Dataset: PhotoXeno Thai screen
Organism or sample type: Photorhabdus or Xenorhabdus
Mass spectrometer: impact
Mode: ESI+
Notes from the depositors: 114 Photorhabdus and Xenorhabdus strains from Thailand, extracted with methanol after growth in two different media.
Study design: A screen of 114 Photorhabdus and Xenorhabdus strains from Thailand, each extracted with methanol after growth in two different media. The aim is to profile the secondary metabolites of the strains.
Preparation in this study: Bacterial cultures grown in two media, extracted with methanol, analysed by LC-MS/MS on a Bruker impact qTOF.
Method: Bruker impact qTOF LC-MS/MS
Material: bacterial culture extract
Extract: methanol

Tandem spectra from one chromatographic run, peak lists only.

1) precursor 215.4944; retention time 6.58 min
95.085|47, 101.106|130,
107.084|66, 129.102|1000,
130.085|148, 130.104|67,
135.116|48, 147.112|130

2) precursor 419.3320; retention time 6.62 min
100.111|1000, 114.090|251,
128.106|598, 142.086|371,
156.101|779, 185.165|250,
199.180|151, 213.160|275,
227.176|185, 326.244|319,
340.259|549, 354.275|136,
371.313|121, 419.336|297

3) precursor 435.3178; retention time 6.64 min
100.111|1000, 114.090|245,
118.068|865, 128.106|482,
129.103|116, 142.086|385,
156.101|716, 199.181|115,
217.137|145, 227.176|112,
231.153|136, 372.232|276,
386.247|140, 435.322|337

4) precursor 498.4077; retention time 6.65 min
95.085|156, 100.111|771,
104.051|145, 114.090|306,
128.106|577, 129.102|1000,
142.085|277, 156.101|385,
220.089|153, 326.243|154,
340.260|207, 354.274|150,
385.296|131, 498.413|127

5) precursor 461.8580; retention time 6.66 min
100.111|501, 114.091|382,
128.106|142, 142.086|766,
156.101|214, 185.165|331,
213.160|400, 227.176|186,
269.186|112, 326.244|1000,
327.247|164, 340.259|570,
354.275|169, 355.786|122

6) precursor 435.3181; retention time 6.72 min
100.111|757, 114.090|236,
118.068|1000, 128.106|434,
142.086|430, 156.101|597,
217.137|411, 231.153|176,
245.132|224, 259.148|130,
358.216|271, 372.232|347,
385.329|118, 435.322|488

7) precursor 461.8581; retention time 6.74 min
100.111|879, 114.090|375,
128.106|228, 133.085|211,
142.086|879, 156.101|387,
185.165|292, 213.160|400,
227.175|297, 326.244|1000,
340.260|636, 354.276|272,
426.344|193, 458.328|152

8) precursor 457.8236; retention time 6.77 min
100.111|1000, 114.090|251,
133.085|281, 142.086|422,
156.102|373, 202.191|312,
227.175|445, 290.725|468,
326.244|430, 340.260|810,
354.275|912, 354.777|402,
410.818|379, 411.318|269

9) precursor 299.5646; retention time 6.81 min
95.084|158, 101.106|94,
109.101|93, 129.102|1000,
130.086|115, 130.104|61,
147.113|163, 240.171|58,
257.197|281, 266.203|217,
266.704|69, 274.878|65,
275.208|227, 280.881|76

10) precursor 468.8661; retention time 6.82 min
100.111|1000, 114.090|292,
128.106|259, 142.086|716,
156.101|450, 185.165|243,
213.160|343, 227.175|192,
269.186|174, 326.244|731,
340.259|896, 341.262|170,
354.275|259, 468.871|173

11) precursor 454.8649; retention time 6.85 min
100.111|938, 142.086|299,
156.101|293, 202.191|253,
216.207|414, 227.175|497,
283.718|455, 290.725|516,
340.259|512, 347.267|865,
347.769|332, 354.275|772,
410.817|1000, 411.318|382

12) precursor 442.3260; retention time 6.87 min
100.111|1000, 114.091|107,
118.068|578, 128.106|420,
142.085|160, 156.101|617,
217.137|221, 231.153|130,
245.132|116, 259.147|112,
372.232|358, 385.328|114,
386.247|125, 442.331|337

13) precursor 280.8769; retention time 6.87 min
95.085|48, 129.102|164,
192.093|144, 203.085|76,
205.101|202, 220.088|1000,
221.092|177, 235.111|171,
257.197|55, 263.107|64

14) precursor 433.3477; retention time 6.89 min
100.111|1000, 101.114|64,
128.106|220, 156.101|289,
199.181|49, 213.196|42,
227.176|58, 241.191|51,
283.202|44, 354.275|111,
368.291|111, 433.352|117

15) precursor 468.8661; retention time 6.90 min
100.111|1000, 114.090|370,
128.106|175, 142.086|810,
156.101|351, 185.165|261,
199.180|143, 213.160|337,
227.175|236, 326.244|836,
327.247|152, 340.260|964,
341.263|180, 354.275|294

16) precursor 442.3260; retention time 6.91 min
100.111|1000, 114.090|141,
118.068|726, 128.106|461,
142.085|243, 156.101|698,
217.137|150, 227.175|126,
231.152|199, 259.147|137,
372.232|324, 385.328|169,
386.247|202, 442.331|424

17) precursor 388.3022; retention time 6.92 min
104.052|30, 129.102|141,
257.197|36, 294.892|39,
376.779|48, 382.302|124,
382.967|54, 384.938|33,
385.293|241, 385.794|94,
385.931|27, 386.291|24,
386.765|34, 388.306|1000

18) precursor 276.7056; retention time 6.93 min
95.084|41, 129.101|159,
191.086|57, 192.094|328,
203.085|163, 204.092|46,
205.101|150, 220.088|1000,
235.112|149

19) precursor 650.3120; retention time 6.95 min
116.070|74, 120.080|206,
129.102|42, 133.086|66,
186.092|43, 213.123|1000,
214.126|102, 273.124|145,
291.133|91, 420.192|42

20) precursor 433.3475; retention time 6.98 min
100.111|1000, 101.114|67,
128.106|241, 156.101|310,
199.180|77, 227.175|89,
241.192|50, 258.229|46,
283.202|55, 320.268|43,
354.275|204, 368.291|96,
385.328|69, 433.352|153

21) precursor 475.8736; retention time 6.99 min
100.111|1000, 114.090|126,
128.106|268, 142.086|256,
156.101|450, 185.165|159,
199.180|97, 213.159|222,
227.176|154, 326.244|201,
340.259|823, 341.263|158,
354.275|229, 475.878|134

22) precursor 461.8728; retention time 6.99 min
100.111|975, 142.086|231,
156.101|420, 216.207|307,
227.176|487, 234.183|296,
290.726|357, 297.733|397,
340.259|407, 354.276|1000,
354.777|246, 361.283|454,
417.825|686, 418.327|362

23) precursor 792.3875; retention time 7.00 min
130.064|285, 144.065|97,
159.092|365, 253.097|81,
270.124|169, 296.124|227,
312.134|207, 330.145|111,
413.182|1000, 414.185|235,
431.192|308, 512.250|678,
513.253|198, 530.260|209

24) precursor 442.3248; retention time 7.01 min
100.111|421, 118.068|1000,
128.107|347, 133.086|125,
142.085|206, 156.102|484,
231.153|413, 259.147|193,
372.231|382, 415.343|228,
423.855|536, 424.356|332,
424.860|133, 442.330|428

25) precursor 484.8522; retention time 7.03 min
100.111|854, 114.090|326,
118.067|543, 142.086|560,
156.102|458, 217.137|334,
340.260|378, 358.216|492,
372.232|350, 383.968|1000,
384.303|394, 388.304|589,
413.182|468, 484.856|377

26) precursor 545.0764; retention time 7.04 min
102.066|42, 124.080|79,
133.086|93, 177.112|65,
199.144|67, 312.228|1000,
313.232|197, 425.312|307,
426.316|56

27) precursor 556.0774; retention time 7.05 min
102.066|167, 124.080|276,
133.085|475, 146.093|155,
155.098|137, 168.107|125,
177.112|310, 199.125|126,
413.181|142, 415.676|186,
435.824|1000, 436.325|457,
436.827|145, 512.252|168

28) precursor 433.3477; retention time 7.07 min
100.111|1000, 101.114|66,
128.106|451, 156.101|624,
199.180|215, 227.175|191,
241.192|72, 258.229|90,
283.202|126, 320.268|124,
354.275|650, 355.278|130,
385.328|150, 433.352|230

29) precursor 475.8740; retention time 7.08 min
100.111|1000, 114.090|203,
128.106|227, 142.086|442,
156.101|372, 185.165|143,
199.180|142, 213.160|203,
227.176|217, 326.244|325,
340.259|908, 341.262|156,
354.275|317, 475.878|162

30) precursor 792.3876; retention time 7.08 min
130.064|262, 144.066|73,
159.092|337, 270.124|164,
296.124|202, 312.134|193,
330.145|98, 413.182|1000,
414.185|243, 431.192|293,
432.195|78, 512.250|719,
513.254|191, 530.261|255

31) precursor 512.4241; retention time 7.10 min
100.111|1000, 102.066|400,
114.091|536, 124.080|342,
128.107|329, 129.102|756,
133.086|812, 142.086|556,
144.076|419, 156.102|583,
166.090|422, 177.111|427,
371.794|696, 372.295|310

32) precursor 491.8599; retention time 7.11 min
100.111|1000, 102.066|446,
118.068|429, 124.080|521,
128.106|224, 133.085|625,
142.086|350, 146.093|234,
156.101|416, 177.112|306,
340.260|433, 354.276|245,
372.232|503, 491.864|294

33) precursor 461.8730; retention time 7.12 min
100.111|781, 142.086|241,
156.102|250, 213.160|256,
216.207|326, 227.176|187,
290.726|318, 297.734|243,
340.259|321, 354.275|1000,
354.777|251, 417.825|581,
418.327|294, 444.862|183

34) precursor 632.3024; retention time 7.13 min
102.066|490, 120.080|198,
124.080|517, 133.085|1000,
144.076|173, 146.093|263,
155.099|203, 166.090|126,
168.107|89, 177.112|422,
188.104|66, 213.123|221,
221.138|96, 273.124|78

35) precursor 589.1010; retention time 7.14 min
102.066|60, 124.079|40,
133.085|137, 146.093|41,
177.112|88, 213.160|68,
326.244|1000, 327.247|151,
471.299|53

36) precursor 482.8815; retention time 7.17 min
100.111|1000, 128.106|294,
142.086|138, 156.101|473,
199.180|139, 213.160|92,
227.176|180, 283.202|97,
340.259|544, 341.263|93,
354.275|496, 355.278|94,
368.290|77, 482.886|132

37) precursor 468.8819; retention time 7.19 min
100.111|969, 156.102|290,
216.207|427, 224.164|170,
234.183|241, 297.733|525,
298.235|211, 304.741|177,
354.275|378, 361.283|1000,
361.784|372, 368.290|189,
424.832|598, 425.334|322

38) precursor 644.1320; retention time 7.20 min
102.067|313, 124.079|344,
133.085|1000, 146.093|280,
155.098|308, 168.107|161,
177.112|733, 199.126|268,
221.138|309, 243.152|223,
265.165|192, 326.244|544,
327.246|99, 439.328|381

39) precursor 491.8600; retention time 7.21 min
100.111|1000, 102.066|342,
114.090|304, 118.067|599,
133.086|617, 142.085|306,
156.102|456, 177.113|224,
213.159|241, 217.138|249,
358.217|346, 372.231|779,
399.654|275, 491.863|342

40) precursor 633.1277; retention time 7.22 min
102.066|375, 120.079|483,
124.080|552, 133.085|1000,
146.093|427, 155.098|268,
177.112|687, 221.137|323,
227.175|340, 291.134|296,
390.237|410, 411.210|419,
420.190|240, 438.204|224

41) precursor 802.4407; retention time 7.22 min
120.080|277, 172.113|80,
183.149|87, 211.145|124,
217.133|73, 231.113|120,
245.129|101, 308.198|82,
328.224|238, 378.181|88,
425.276|1000, 426.279|240,
572.343|85, 802.445|531

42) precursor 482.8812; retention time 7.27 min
100.111|1000, 114.091|108,
128.106|216, 142.086|231,
156.101|380, 199.181|135,
213.159|102, 227.175|191,
326.244|86, 340.259|685,
341.262|122, 354.275|419,
368.290|86, 482.886|137

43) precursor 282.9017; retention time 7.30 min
105.069|198, 122.096|101,
129.101|54, 150.129|229,
185.164|90, 192.093|122,
196.133|62, 203.086|73,
205.101|225, 213.160|101,
220.088|1000, 221.092|190,
235.112|206, 263.107|59

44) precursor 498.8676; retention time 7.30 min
100.111|1000, 102.066|468,
118.068|400, 124.080|394,
128.106|288, 133.085|526,
142.086|226, 156.101|437,
177.112|227, 340.259|200,
354.275|325, 372.232|511,
386.248|245, 498.872|311

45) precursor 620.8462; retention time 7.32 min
102.066|515, 124.080|433,
133.085|1000, 144.076|648,
146.093|331, 166.091|500,
177.112|539, 188.103|448,
210.116|226, 221.138|247,
232.129|216, 254.143|221,
358.216|191, 616.947|211

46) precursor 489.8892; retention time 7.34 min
100.111|1000, 101.114|70,
128.106|246, 156.101|418,
199.180|114, 227.175|159,
283.202|114, 340.259|125,
354.275|690, 355.278|142,
368.290|73, 376.810|68,
382.306|57, 489.893|134

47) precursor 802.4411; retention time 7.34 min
120.080|220, 183.149|77,
211.144|107, 231.113|102,
245.129|83, 308.197|80,
328.223|222, 378.181|81,
413.182|182, 425.276|1000,
426.279|216, 526.266|120,
774.452|79, 802.445|504

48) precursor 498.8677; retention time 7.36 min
100.111|1000, 102.067|454,
118.067|531, 124.080|337,
128.106|250, 133.085|569,
142.086|209, 146.093|252,
156.101|435, 177.112|262,
354.275|204, 372.231|636,
386.247|246, 498.872|274

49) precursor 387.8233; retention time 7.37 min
95.084|72, 97.100|57,
129.102|158, 151.086|263,
179.082|108, 196.108|95,
370.309|279, 370.809|151,
378.822|223, 379.316|342,
379.816|168, 384.802|123,
385.303|85, 387.827|1000

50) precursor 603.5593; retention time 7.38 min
102.067|370, 124.080|584,
133.085|1000, 144.076|122,
146.093|294, 155.099|341,
166.090|172, 168.107|185,
177.112|615, 188.104|125,
199.125|264, 221.138|340,
243.151|138, 265.165|161

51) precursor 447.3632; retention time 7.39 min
100.111|289, 128.106|369,
133.085|101, 148.076|174,
156.102|424, 165.103|134,
372.324|164, 377.344|107,
422.350|373, 422.852|268,
430.864|1000, 431.365|621,
431.866|117, 439.870|210

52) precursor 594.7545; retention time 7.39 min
133.085|93, 155.099|40,
177.112|52, 217.136|45,
245.132|93, 358.216|1000,
359.219|215, 360.215|62,
471.300|323, 472.302|91

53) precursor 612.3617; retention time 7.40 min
102.067|420, 124.080|584,
133.085|1000, 144.077|157,
146.093|358, 155.099|299,
168.107|194, 177.112|585,
199.125|194, 221.139|344,
243.151|161, 340.259|795,
341.263|150, 453.344|243

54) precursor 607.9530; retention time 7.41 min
102.067|369, 124.079|466,
133.085|1000, 144.076|112,
146.093|420, 155.099|347,
168.106|149, 177.112|696,
199.124|243, 221.139|270,
243.151|111, 265.165|187,
340.259|971, 341.262|192

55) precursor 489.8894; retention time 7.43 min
100.111|1000, 128.106|226,
142.086|98, 156.101|432,
199.180|140, 227.175|208,
283.202|102, 340.259|425,
341.263|76, 354.275|676,
355.278|127, 368.291|95,
376.810|95, 489.894|181

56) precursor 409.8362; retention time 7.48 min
100.110|118, 129.102|266,
130.064|248, 154.086|663,
155.070|112, 225.123|192,
328.141|110, 350.156|289,
350.655|278, 384.684|131,
385.187|114, 406.698|1000,
407.198|630, 407.699|136

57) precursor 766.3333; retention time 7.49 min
102.065|435, 124.079|274,
129.102|471, 133.086|1000,
155.069|381, 160.132|245,
177.111|316, 296.127|223,
413.182|493, 414.183|262,
462.868|509, 512.250|541,
530.260|265, 766.341|251

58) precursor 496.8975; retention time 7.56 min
100.111|1000, 101.114|57,
128.106|227, 156.101|419,
199.181|128, 224.164|56,
227.175|163, 283.202|106,
354.275|796, 355.278|145,
368.291|91, 382.306|63,
383.818|76, 496.902|135

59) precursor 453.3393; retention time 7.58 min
100.111|1000, 101.114|120,
120.080|165, 129.102|211,
148.075|328, 154.086|299,
165.102|185, 185.164|164,
196.133|415, 210.149|479,
213.159|157, 227.176|179,
340.259|646, 453.343|327

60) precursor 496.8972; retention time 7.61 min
100.111|1000, 101.114|61,
128.106|197, 156.101|362,
199.180|107, 227.175|141,
241.191|70, 283.202|100,
354.275|710, 355.278|146,
368.291|166, 382.306|51,
383.818|66, 496.902|135

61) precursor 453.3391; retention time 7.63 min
100.111|553, 120.081|361,
129.102|407, 148.076|709,
154.085|311, 165.102|597,
185.165|239, 210.149|1000,
211.153|188, 213.159|275,
326.244|521, 327.247|146,
340.258|201, 453.345|320

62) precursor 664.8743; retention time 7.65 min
102.066|437, 124.080|572,
133.085|1000, 144.076|166,
146.093|295, 155.099|220,
166.090|154, 168.107|145,
177.112|576, 221.139|185,
326.244|210, 327.246|216,
426.316|170, 441.270|133

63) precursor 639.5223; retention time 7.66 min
102.066|704, 117.090|113,
124.080|614, 133.085|1000,
144.077|205, 146.093|331,
155.099|207, 166.090|165,
168.107|99, 177.112|285,
188.104|90, 221.138|108,
298.213|137, 411.295|91

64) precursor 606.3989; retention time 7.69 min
100.111|90, 102.066|94,
114.090|609, 118.068|134,
124.080|79, 133.085|131,
142.086|1000, 143.089|74,
231.152|71, 255.170|161,
259.148|148, 372.232|491,
373.235|87, 485.316|139

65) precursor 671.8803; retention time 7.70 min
102.066|233, 124.080|289,
133.085|568, 177.113|219,
187.107|284, 225.123|445,
243.134|380, 314.208|300,
326.243|448, 329.182|446,
342.202|1000, 343.205|219,
439.327|404, 455.287|653

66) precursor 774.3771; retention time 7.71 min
130.064|334, 159.092|1000,
201.124|301, 263.142|784,
270.123|375, 312.134|827,
369.192|280, 388.190|305,
395.171|501, 413.181|604,
463.258|279, 494.239|298,
512.250|444, 774.382|269

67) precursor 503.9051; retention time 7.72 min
100.111|1000, 101.114|69,
128.106|157, 156.101|311,
213.196|118, 224.164|47,
241.191|158, 283.201|88,
368.291|559, 369.294|123,
382.307|49, 383.818|68,
503.910|126

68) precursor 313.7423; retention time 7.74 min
95.085|138, 101.107|59,
109.100|114, 129.102|1000,
130.085|181, 130.105|71,
147.112|255, 171.149|66,
257.196|63, 258.182|94,
275.208|326, 304.742|192,
306.280|58, 313.746|265

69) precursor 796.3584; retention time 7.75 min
102.066|415, 117.090|137,
124.079|240, 133.085|625,
144.077|145, 146.093|213,
166.090|129, 168.107|123,
177.112|295, 188.104|157,
221.139|111, 411.261|92,
665.324|114, 796.363|1000

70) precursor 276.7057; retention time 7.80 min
114.090|177, 150.129|389,
185.164|222, 191.085|53,
192.094|261, 196.133|130,
203.086|115, 204.092|73,
205.101|192, 213.159|165,
220.088|1000, 231.080|41,
235.111|124

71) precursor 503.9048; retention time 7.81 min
100.111|1000, 101.115|71,
128.106|171, 156.101|293,
213.196|147, 224.164|60,
241.191|197, 283.201|70,
368.291|706, 369.295|148,
382.307|55, 383.817|77,
384.320|58, 503.909|143

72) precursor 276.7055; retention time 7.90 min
114.091|218, 142.086|66,
150.129|485, 182.117|42,
185.165|239, 191.085|68,
192.093|275, 196.134|104,
203.085|119, 205.101|171,
213.160|141, 220.088|1000,
220.167|48, 235.113|123

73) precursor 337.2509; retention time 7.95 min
105.069|116, 114.090|106,
142.086|61, 150.129|364,
164.127|67, 185.165|207,
196.133|307, 213.159|255,
220.167|695, 235.180|263,
276.710|201, 277.210|64,
326.243|1000, 327.247|190

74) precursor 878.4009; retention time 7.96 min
120.080|208, 273.123|160,
342.149|107, 346.179|89,
362.175|86, 395.229|85,
420.192|87, 441.216|145,
443.232|111, 459.227|1000,
460.230|225, 671.321|147,
689.332|99, 878.405|234

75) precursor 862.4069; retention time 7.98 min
120.080|254, 229.100|56,
273.123|244, 274.127|42,
346.179|160, 420.192|70,
425.276|140, 443.232|1000,
444.235|230, 445.232|57

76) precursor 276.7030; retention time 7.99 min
191.085|62, 192.093|328,
203.085|120, 204.092|51,
205.101|211, 220.088|1000,
235.111|136

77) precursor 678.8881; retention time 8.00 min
187.108|162, 253.155|302,
271.165|207, 326.244|934,
327.247|1000, 328.250|220,
329.182|257, 342.239|149,
370.234|533, 439.328|284,
440.331|572, 441.334|171,
469.302|351, 553.415|179

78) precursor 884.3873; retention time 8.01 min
120.080|143, 133.086|51,
172.112|52, 273.124|88,
362.176|47, 443.232|206,
444.234|79, 459.227|174,
460.230|199, 461.228|105,
612.283|70, 785.328|157,
786.330|84, 884.392|1000

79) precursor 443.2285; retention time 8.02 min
100.110|183, 104.052|139,
109.100|93, 114.091|95,
120.080|1000, 121.084|107,
129.102|172, 142.085|94,
162.091|168, 196.134|120,
234.095|230, 243.104|129,
273.125|105, 424.346|91

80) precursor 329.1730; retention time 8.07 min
123.045|41, 132.050|42,
141.057|53, 180.080|53,
183.076|52, 189.086|52,
226.112|1000, 227.114|58,
235.117|153, 245.084|76

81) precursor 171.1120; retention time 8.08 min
103.054|57, 115.054|227,
127.053|123, 128.061|1000,
129.068|349, 141.069|544,
142.078|358, 143.085|340,
144.088|44, 155.060|148,
156.092|66

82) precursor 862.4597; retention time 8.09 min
120.080|182, 211.144|44,
273.123|133, 291.134|125,
308.197|61, 328.223|109,
420.191|92, 425.275|1000,
426.279|213, 438.202|92,
535.255|43, 673.390|53

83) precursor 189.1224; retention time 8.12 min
103.054|244, 105.045|248,
105.068|1000, 107.048|291,
114.091|177, 115.054|508,
128.062|740, 129.069|579,
131.085|417, 133.065|457,
135.045|185, 141.069|705,
142.075|441, 143.085|590

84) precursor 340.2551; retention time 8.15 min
100.111|1000, 105.069|268,
114.090|321, 137.023|211,
142.085|71, 157.137|309,
185.165|160, 196.133|158,
199.180|161, 210.149|164,
213.160|131, 227.175|160,
235.181|101, 340.259|404

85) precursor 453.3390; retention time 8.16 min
100.111|1000, 114.091|165,
185.165|218, 196.133|637,
199.180|215, 210.149|813,
213.159|291, 227.176|275,
326.246|207, 340.260|844,
341.263|133, 378.176|124,
401.178|206, 453.343|512

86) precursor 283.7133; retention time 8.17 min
100.111|234, 114.090|96,
150.129|47, 157.137|92,
191.085|59, 192.094|327,
193.097|59, 199.179|56,
203.085|149, 204.092|78,
205.101|207, 220.088|1000,
221.092|129, 235.112|114

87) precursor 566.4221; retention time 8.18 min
100.111|149, 102.066|891,
124.080|617, 133.085|1000,
146.093|240, 177.113|263,
196.133|397, 210.149|605,
213.159|177, 227.175|146,
326.244|579, 340.260|446,
453.343|218, 566.428|356

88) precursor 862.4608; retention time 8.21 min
120.080|179, 211.144|45,
273.123|123, 291.134|119,
308.197|68, 328.223|109,
420.192|83, 425.276|1000,
426.279|219, 438.203|93,
673.390|56

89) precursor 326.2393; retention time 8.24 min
100.075|436, 104.053|153,
105.067|104, 107.085|139,
114.090|385, 117.070|106,
128.106|127, 129.101|380,
134.975|116, 137.094|120,
152.069|132, 185.165|1000,
213.160|557, 245.087|151

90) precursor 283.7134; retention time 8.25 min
100.111|226, 114.090|76,
150.129|102, 185.165|57,
191.085|58, 192.093|336,
193.098|48, 203.085|162,
204.092|56, 205.101|200,
213.160|57, 220.089|1000,
221.091|161, 235.111|155

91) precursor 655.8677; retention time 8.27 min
102.066|530, 117.090|135,
124.080|499, 133.085|1000,
144.076|158, 146.093|397,
155.099|219, 166.090|149,
168.107|186, 177.112|493,
188.104|122, 199.125|137,
221.138|168, 328.187|177
